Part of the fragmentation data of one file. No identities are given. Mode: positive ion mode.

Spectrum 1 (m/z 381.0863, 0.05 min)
213.253,15
219.073,23
239.211,12
249.097,19
252.128,15
261.290,13
261.999,25
264.114,13
291.224,19
296.165,34
300.690,19
322.246,12
333.990,14
339.953,15
344.132,27
345.215,62
362.276,100
363.089,80
364.251,63
371.160,39
372.148,91
375.054,12

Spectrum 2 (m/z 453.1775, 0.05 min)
154.094,14
226.173,24
305.044,23
307.180,12
320.953,20
323.287,14
363.147,17
365.138,16
366.076,13
370.228,14
405.907,81
407.032,25
409.274,14
418.161,19
425.224,16
425.952,34
434.232,100
435.258,82
436.289,22
442.974,39
444.240,67
446.059,26

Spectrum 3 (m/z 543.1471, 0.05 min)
381.203,55
421.390,38
422.258,75
423.281,65
424.148,32
426.307,19
427.941,33
454.753,25
461.405,23
483.331,20
495.947,40
496.923,27
498.476,35
499.378,33
500.247,20
507.425,22
524.263,58
525.233,100
526.465,86
527.407,29
533.821,47
534.596,21

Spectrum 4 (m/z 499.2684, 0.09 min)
256.036,3
257.143,2
271.947,2
274.113,10
377.323,11
378.303,32
379.295,100
380.370,16
481.326,2

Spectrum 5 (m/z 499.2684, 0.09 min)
256.049,12
272.145,3
377.251,100
378.315,17

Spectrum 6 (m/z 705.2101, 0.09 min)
363.137,26
497.308,22
511.306,26
513.294,37
543.326,43
558.222,26
559.236,26
563.589,91
564.569,32
568.784,24
574.339,21
645.326,28
657.971,49
659.014,38
660.105,19
661.297,34
685.402,50
686.359,85
687.307,100
688.379,66
694.728,49
695.567,30

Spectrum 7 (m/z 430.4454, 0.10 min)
203.163,47
246.120,23
262.020,24
340.159,19
341.143,19
342.280,18
345.235,18
348.421,34
369.305,18
371.205,24
383.096,26
384.184,30
385.188,21
395.205,38
411.215,61
412.242,92
413.245,64
413.992,50
414.727,23
418.983,18
420.699,100
422.408,34

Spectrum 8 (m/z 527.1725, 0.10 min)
185.004,4
203.185,3
273.964,3
305.167,4
347.197,96
348.152,13
365.106,100
366.202,14
406.485,5
407.295,16
408.344,4
467.212,53
468.204,9
481.134,3
508.149,3
509.214,35
510.302,8
516.999,3
517.816,2
518.627,3

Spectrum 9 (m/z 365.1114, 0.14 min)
185.084,6
203.109,100
204.166,5
245.275,3
274.007,3
296.189,3
305.029,62
306.136,7
335.172,3
347.078,83
348.227,9
355.824,2

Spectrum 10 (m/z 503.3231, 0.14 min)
270.978,41
276.116,27
277.171,10
278.162,11
354.230,10
356.325,11
373.127,12
374.187,12
381.346,57
382.299,100
383.315,11
389.361,15
390.176,11
413.202,10
458.375,11
459.263,10
467.375,10
484.251,52
485.299,53
486.234,18
493.059,22
494.086,29

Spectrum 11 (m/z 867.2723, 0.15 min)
525.186,7
543.139,15
684.193,7
687.227,30
705.122,70
706.325,15
727.610,7
745.854,7
776.208,8
801.052,6
806.618,10
807.258,100
808.294,22
821.601,9
822.494,11
823.279,10
824.197,6
847.549,8
848.314,43
849.321,42
850.442,12
857.618,7

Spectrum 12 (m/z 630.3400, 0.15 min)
422.175,38
483.224,37
498.393,30
501.212,25
513.572,22
515.327,22
516.274,42
543.183,30
545.170,31
583.023,56
584.115,35
585.337,23
586.246,22
587.298,38
594.311,24
595.331,24
610.879,41
611.597,100
612.422,88
613.274,59
614.346,24
620.203,49

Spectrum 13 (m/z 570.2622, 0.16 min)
341.171,10
389.198,9
390.229,12
407.092,9
422.285,14
439.393,10
441.256,10
449.424,16
454.451,14
455.517,10
479.383,11
480.235,10
509.341,29
512.711,9
525.231,23
551.320,100
552.291,38
553.250,23
559.091,9
560.205,44
560.951,15
561.567,12

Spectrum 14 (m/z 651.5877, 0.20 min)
331.309,5
333.308,11
334.362,2
349.314,4
350.335,3
351.329,67
352.398,12
359.370,18
360.441,5
369.333,28
370.259,3
377.343,100
378.352,23
379.314,3
395.331,41
396.388,9
504.365,2
615.507,4
632.599,12
633.468,73
634.409,29
642.094,2

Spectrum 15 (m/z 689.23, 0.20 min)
305.133,3
346.259,5
347.148,38
348.285,4
365.180,29
366.312,4
467.261,6
509.192,77
510.345,15
527.253,100
528.251,17
569.226,7
570.280,2
599.264,3
628.043,2
629.252,57
630.360,18
642.248,3
669.436,3
670.365,9
671.252,15
672.298,8

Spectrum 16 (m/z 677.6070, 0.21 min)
331.335,5
359.359,18
367.951,4
377.383,100
378.400,6
395.334,38
434.386,4
507.311,5
515.397,4
529.379,4
548.394,5
595.760,4
596.734,4
632.247,5
633.316,7
641.514,8
647.447,5
658.527,21
659.489,67
660.425,15
667.560,7
668.400,4

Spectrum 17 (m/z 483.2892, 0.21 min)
256.157,8
257.074,5
258.073,42
259.140,5
361.323,7
362.329,26
363.318,100
364.338,22
464.247,2
465.186,6
466.155,2
474.180,3

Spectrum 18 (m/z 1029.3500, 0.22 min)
525.126,2
543.262,2
687.164,2
705.224,14
706.355,4
849.375,10
867.261,43
868.363,2
909.222,13
953.249,2
969.235,100
970.370,12
984.074,3
1001.056,3
1010.186,4
1011.237,13
1011.976,2

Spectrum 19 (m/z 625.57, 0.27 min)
333.344,16
349.302,6
351.302,100
352.410,10
353.361,2
367.338,3
368.304,5
369.314,37
370.244,2
396.399,2
495.451,2
496.362,3
497.423,3
580.235,3
581.203,2
582.106,3
589.617,2
606.352,26
607.377,58
608.364,9
615.543,5
616.735,6

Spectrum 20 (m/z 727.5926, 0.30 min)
224.034,22
313.064,28
445.258,32
580.834,28
598.356,30
606.529,37
607.264,85
608.140,36
637.190,29
666.289,32
667.388,60
680.407,24
682.095,29
682.965,38
684.123,24
685.253,26
697.580,44
708.428,79
709.528,64
710.383,100
711.350,55
717.912,23

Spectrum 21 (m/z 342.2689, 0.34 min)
116.053,100
284.228,3
323.098,4
324.344,27
325.332,10
326.213,3

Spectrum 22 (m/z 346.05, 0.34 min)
118.156,30
129.097,9
147.175,6
175.136,6
183.140,6
214.218,5
217.109,44
228.176,25
229.157,6
246.084,9
255.120,9
264.232,24
271.031,8
271.919,5
288.326,6
299.110,6
301.282,6
328.098,100
329.107,30
335.733,5
336.359,24
339.259,6

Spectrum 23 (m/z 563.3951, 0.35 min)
212.900,25
368.371,22
399.322,21
400.256,26
406.012,23
415.149,32
445.485,29
473.291,32
475.356,32
489.358,41
498.070,25
518.244,50
519.270,31
520.516,24
526.539,28
528.257,24
533.396,27
544.183,100
545.294,90
546.406,100
551.855,23
553.444,23

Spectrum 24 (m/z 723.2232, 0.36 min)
380.159,18
381.176,40
577.257,17
585.933,17
594.293,22
595.263,21
605.346,26
609.429,24
633.287,19
639.038,17
662.068,26
676.104,17
677.016,29
678.365,29
679.424,42
687.218,17
692.361,16
704.393,74
705.302,100
706.312,48
713.002,22
713.760,19

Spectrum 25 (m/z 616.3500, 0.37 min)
272.912,4
421.897,4
470.355,4
486.267,4
497.538,3
498.413,10
500.491,4
526.381,3
543.141,5
557.234,100
558.265,27
569.592,4
571.340,7
572.332,5
573.346,6
581.654,4
584.958,3
595.482,3
597.308,17
598.272,21
599.396,12
606.571,8

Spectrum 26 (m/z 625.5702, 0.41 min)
281.300,4
305.255,6
323.243,12
331.382,11
333.400,7
341.403,5
349.284,79
351.314,59
367.316,37
369.405,22
377.371,18
390.115,12
395.292,8
405.997,5
578.376,5
579.329,5
587.691,4
604.326,16
605.404,100
606.281,9
613.269,6
614.138,7

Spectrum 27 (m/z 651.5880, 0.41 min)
306.042,12
349.420,29
405.120,12
405.975,13
428.033,12
502.297,14
528.331,13
533.476,26
535.383,15
561.519,19
588.241,13
602.120,15
603.387,13
604.309,24
605.250,27
606.245,24
618.465,16
630.271,100
631.281,71
632.196,46
633.225,13
639.284,23

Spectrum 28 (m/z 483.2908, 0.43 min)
240.024,6
256.066,32
257.019,5
361.318,100
362.293,21
435.043,2
462.101,4
463.198,5
464.281,3

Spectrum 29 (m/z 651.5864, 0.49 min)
335.394,3
351.270,39
352.319,50
353.426,7
359.358,6
360.356,9
369.324,15
370.294,17
377.375,45
378.379,72
379.388,20
395.380,16
396.377,28
397.439,5
506.364,2
509.396,2
616.631,3
634.415,100
635.494,29
636.405,8
644.083,2

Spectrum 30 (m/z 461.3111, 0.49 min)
188.235,5
219.077,48
226.284,12
233.997,52
235.078,35
236.148,100
246.231,7
328.025,9
332.202,6
337.279,6
340.195,9
343.316,9
345.158,8
347.411,13
361.407,6
402.321,5
403.071,7
416.087,7
442.203,39
443.141,22
444.047,20
444.806,7

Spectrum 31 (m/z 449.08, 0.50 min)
175.040,3
221.100,12
223.072,56
329.096,6
330.176,5
331.245,5
359.014,4
365.175,17
381.090,66
389.281,3
391.305,4
402.962,100
405.334,3
410.106,4
414.261,3
430.205,22
431.171,17
432.182,7
438.700,5
439.512,7
440.521,10
441.814,4

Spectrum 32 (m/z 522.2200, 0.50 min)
175.993,13
280.202,15
295.178,19
296.152,100
297.139,14
304.231,11
393.176,12
401.419,8
407.265,10
408.180,9
461.122,9
464.379,10
477.241,13
478.275,13
485.972,8
492.196,9
503.228,61
504.256,43
505.253,29
512.115,27
512.747,19
513.512,20

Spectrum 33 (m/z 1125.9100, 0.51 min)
758.215,10
832.482,9
866.718,9
926.443,47
927.517,16
978.289,9
996.629,11
998.546,9
1011.749,16
1034.904,10
1050.983,12
1064.366,13
1077.854,12
1081.265,26
1082.547,9
1088.922,12
1094.991,14
1103.132,18
1106.214,47
1107.291,100
1108.388,42
1109.548,11

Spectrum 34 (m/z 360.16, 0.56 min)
129.078,6
130.124,4
147.109,3
163.055,5
180.206,3
214.051,3
229.124,7
248.177,3
263.208,5
271.141,5
292.183,4
299.066,4
300.223,6
301.226,4
313.293,3
325.049,100
330.099,4
341.146,11
342.196,30
343.050,14
349.854,4
354.699,3

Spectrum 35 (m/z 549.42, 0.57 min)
421.203,31
429.151,46
433.316,25
459.221,32
488.382,33
489.222,34
490.166,25
502.239,26
504.130,54
505.196,34
506.318,26
516.253,29
518.347,34
519.292,25
520.252,30
530.150,88
531.252,81
532.272,100
539.086,63
540.006,24
540.945,35
541.597,30

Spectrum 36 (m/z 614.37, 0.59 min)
271.273,35
373.409,16
406.136,35
422.086,19
467.408,15
482.260,19
484.336,16
485.226,20
494.361,14
524.246,14
552.497,15
554.931,26
567.113,34
568.532,16
569.349,25
570.404,15
595.359,90
596.283,100
597.211,42
604.253,26
605.205,36
606.098,14

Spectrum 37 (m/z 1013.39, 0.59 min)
347.193,10
509.191,43
510.247,10
527.181,28
629.252,8
671.238,52
672.325,15
689.186,74
690.233,21
791.260,13
792.392,4
833.224,60
834.342,25
851.315,100
852.321,35
893.278,44
894.359,21
953.245,98
954.318,54
994.410,4
995.310,21
996.276,10

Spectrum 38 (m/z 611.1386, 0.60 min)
355.283,28
479.372,18
481.285,11
482.308,20
489.056,12
495.283,35
496.424,16
498.554,17
509.289,15
511.433,14
512.360,25
524.382,15
545.504,15
566.286,26
567.252,25
574.316,17
583.559,25
592.424,100
593.406,82
594.379,32
601.174,63
602.390,17

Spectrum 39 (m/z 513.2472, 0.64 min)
272.071,6
273.185,6
274.089,8
368.180,3
393.351,39
394.318,100
395.255,87
396.303,14
434.266,2
496.250,3
497.324,5
498.264,2
505.119,2
506.014,3

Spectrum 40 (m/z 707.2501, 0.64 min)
365.236,64
391.405,28
409.447,22
423.456,21
544.289,27
545.438,20
579.419,26
591.351,20
592.388,27
622.887,19
644.170,19
645.575,17
659.988,18
661.317,19
662.509,19
663.312,24
671.222,18
675.397,18
687.525,51
688.338,71
689.281,100
690.344,37

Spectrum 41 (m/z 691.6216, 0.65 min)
347.148,34
348.194,28
365.289,16
366.336,18
373.338,17
377.381,11
384.111,11
391.418,65
509.241,30
510.248,73
511.269,23
527.219,31
528.264,100
529.232,31
549.490,17
570.228,13
629.114,16
630.268,79
631.379,25
672.268,40
673.481,70
674.446,14

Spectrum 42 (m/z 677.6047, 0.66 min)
331.353,5
332.320,3
336.318,4
337.357,3
359.356,14
360.429,14
377.376,79
378.401,100
379.464,23
395.339,30
396.381,36
397.390,9
507.434,7
515.695,3
636.219,3
642.452,4
643.400,4
660.392,90
661.410,37
662.310,6
669.114,4
669.987,3

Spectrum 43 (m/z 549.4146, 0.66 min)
352.030,25
353.187,14
399.313,15
410.807,17
415.187,69
416.220,13
432.483,16
459.197,34
500.102,17
501.081,15
502.268,15
503.369,19
504.560,15
511.228,21
515.550,19
525.954,23
528.278,89
529.255,100
530.348,52
536.730,29
537.603,78
538.620,37

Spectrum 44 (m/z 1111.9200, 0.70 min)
463.238,16
625.275,18
650.640,17
651.524,29
652.403,60
725.969,17
786.112,16
787.266,32
922.384,22
949.303,16
950.122,24
951.113,37
964.447,16
990.700,19
994.665,17
997.430,18
1038.259,16
1068.405,17
1092.527,91
1093.365,100
1094.390,52
1097.918,19

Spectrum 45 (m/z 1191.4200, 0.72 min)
687.334,4
705.421,4
849.305,5
867.208,17
868.330,6
909.308,13
910.387,8
969.367,3
1010.732,5
1011.441,17
1012.442,3
1029.251,41
1030.336,18
1071.303,100
1072.348,23
1101.208,3
1131.322,78
1132.449,20
1159.334,3
1172.611,3
1173.437,6
1174.425,4

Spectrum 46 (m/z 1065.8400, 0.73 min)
841.241,10
919.505,11
934.830,15
936.538,17
944.421,10
947.580,19
949.610,12
950.762,24
952.696,11
967.722,15
975.304,12
990.728,11
1020.047,18
1021.349,25
1022.661,12
1031.370,15
1034.454,15
1039.889,11
1046.456,71
1047.497,100
1048.346,68
1049.413,11

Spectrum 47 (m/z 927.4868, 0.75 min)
769.455,17
797.491,18
811.312,13
812.327,22
814.388,19
828.737,13
836.243,13
851.335,27
852.285,23
880.777,14
881.555,21
882.433,29
883.432,18
884.393,13
891.245,13
895.476,13
907.466,55
908.347,100
909.343,98
910.365,34
916.821,20
917.688,15

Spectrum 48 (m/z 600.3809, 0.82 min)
257.115,19
374.265,17
408.171,19
437.203,19
452.255,18
468.254,25
470.284,19
471.353,38
482.361,32
484.271,19
499.076,17
500.344,18
510.064,25
538.656,21
554.170,26
555.310,26
556.255,18
581.258,100
582.308,81
583.217,48
590.179,60
591.165,51

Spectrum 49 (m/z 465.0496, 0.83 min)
239.962,34
241.165,100
248.283,20
279.287,10
333.347,10
338.221,9
350.309,9
351.320,14
353.009,13
361.852,13
390.052,16
406.182,17
414.880,10
420.368,12
421.439,10
429.306,10
446.156,42
447.136,28
448.228,34
449.308,13
455.406,21
458.153,13

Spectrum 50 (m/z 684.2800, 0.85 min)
489.085,12
522.355,14
527.183,13
554.008,11
555.300,24
562.760,13
566.424,10
570.531,15
593.077,13
608.595,13
620.375,11
625.108,12
637.042,13
639.343,33
640.468,17
641.529,11
648.584,11
665.302,100
666.384,61
667.390,26
673.883,34
674.693,13

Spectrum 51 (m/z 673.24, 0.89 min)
330.127,19
347.250,17
348.140,18
509.493,26
510.322,63
511.258,14
543.641,14
552.197,17
557.448,27
559.488,16
582.061,16
583.055,13
612.197,25
628.180,25
628.989,14
630.414,13
643.318,13
653.589,13
654.384,100
655.344,55
656.298,34
662.783,24

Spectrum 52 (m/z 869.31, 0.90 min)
527.234,23
562.919,15
624.834,22
627.275,15
705.025,29
706.302,55
707.266,24
739.749,17
754.243,17
771.450,19
806.920,24
808.282,100
809.302,38
810.192,20
823.271,25
824.335,23
840.638,17
849.479,17
850.396,70
851.360,61
852.273,21
859.109,37

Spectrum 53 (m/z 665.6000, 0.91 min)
373.298,21
391.261,39
524.222,23
525.311,12
528.299,15
533.466,17
542.269,15
548.916,21
551.230,20
575.186,21
579.741,17
581.090,16
591.252,13
619.100,13
620.119,31
621.102,33
622.336,20
623.380,17
646.246,74
647.326,100
648.241,77
649.221,15

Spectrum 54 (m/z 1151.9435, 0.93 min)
1014.438,91
1015.426,27
1017.331,21
1032.079,29
1035.825,24
1062.379,25
1074.653,26
1077.305,21
1087.974,22
1090.196,34
1106.296,36
1107.355,41
1108.140,28
1108.966,28
1115.261,33
1116.083,25
1120.358,23
1121.721,25
1132.319,75
1133.391,100
1134.475,56
1135.477,40

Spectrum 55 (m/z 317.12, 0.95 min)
129.149,19
146.147,14
147.071,25
185.051,17
196.057,48
197.143,25
199.157,19
201.099,14
203.052,26
226.126,10
227.110,24
228.242,13
254.227,12
259.185,15
271.095,12
272.274,19
280.087,23
281.152,11
298.153,93
299.189,100
300.146,34
310.380,20

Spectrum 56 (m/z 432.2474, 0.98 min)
129.173,10
234.015,12
285.235,9
303.216,10
342.240,9
363.109,18
367.087,9
372.893,9
384.150,9
385.102,17
386.217,10
387.245,11
395.404,10
397.250,11
413.279,56
414.467,100
415.289,78
416.274,10
422.075,41
423.067,47
423.989,18
425.203,13

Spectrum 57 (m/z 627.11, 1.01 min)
239.061,3
333.278,13
334.323,5
351.284,100
352.358,32
353.367,6
369.357,39
370.429,10
543.154,7
580.930,7
607.419,58
608.489,26
609.422,6

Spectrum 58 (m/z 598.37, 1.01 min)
255.041,100
256.085,12
323.387,38
341.285,14
351.363,37
352.324,10
369.428,14
426.137,18
426.900,22
451.298,9
470.355,9
481.446,20
507.409,10
508.360,11
516.207,11
517.302,9
554.273,14
579.387,79
580.347,46
581.504,13
588.610,21
589.654,12

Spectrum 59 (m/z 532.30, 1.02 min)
303.304,23
369.281,15
384.124,22
385.240,18
403.343,16
411.176,21
416.273,23
417.247,21
426.325,15
466.171,16
471.213,14
474.496,15
485.062,16
486.201,17
487.101,28
488.172,20
496.179,20
513.256,100
514.336,80
515.282,38
522.091,72
523.134,54

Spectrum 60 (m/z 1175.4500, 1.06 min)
509.215,10
527.290,8
671.293,18
672.368,5
689.217,18
731.392,5
833.240,24
834.384,5
851.240,34
852.269,12
893.317,23
894.330,6
953.298,4
995.357,30
996.325,13
1013.296,42
1014.403,12
1055.284,100
1056.364,33
1115.328,52
1116.318,18
1157.310,6

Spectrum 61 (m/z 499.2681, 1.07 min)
274.114,8
275.078,6
276.131,3
365.044,3
379.283,41
380.225,100
381.270,45
382.362,5
387.384,3
429.251,2
482.293,6
483.246,6
484.365,3
491.184,2
491.971,2

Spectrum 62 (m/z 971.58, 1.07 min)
466.196,19
497.377,100
513.488,30
628.344,17
646.206,18
776.918,18
790.797,21
809.265,22
851.183,57
852.210,43
880.212,15
898.300,17
910.362,38
926.546,34
927.640,34
928.630,26
950.747,18
951.935,32
952.596,28
953.383,85
954.377,99
955.496,32

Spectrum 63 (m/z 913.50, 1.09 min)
408.061,19
498.562,24
571.143,15
670.822,15
741.270,16
750.494,25
751.244,17
792.026,19
798.441,23
822.351,20
823.247,27
851.869,25
853.118,17
866.967,38
868.337,31
869.414,16
877.405,27
893.627,47
894.424,83
895.285,100
896.280,52
897.300,15

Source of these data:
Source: Pseudomonas
Instrument: LTQ FT
Method: nanoDESI LTQ FT
Material: bacterial colony
Project: MS/MS networking guided analysis of molecule and gene cluster families - Figure 1
Accession: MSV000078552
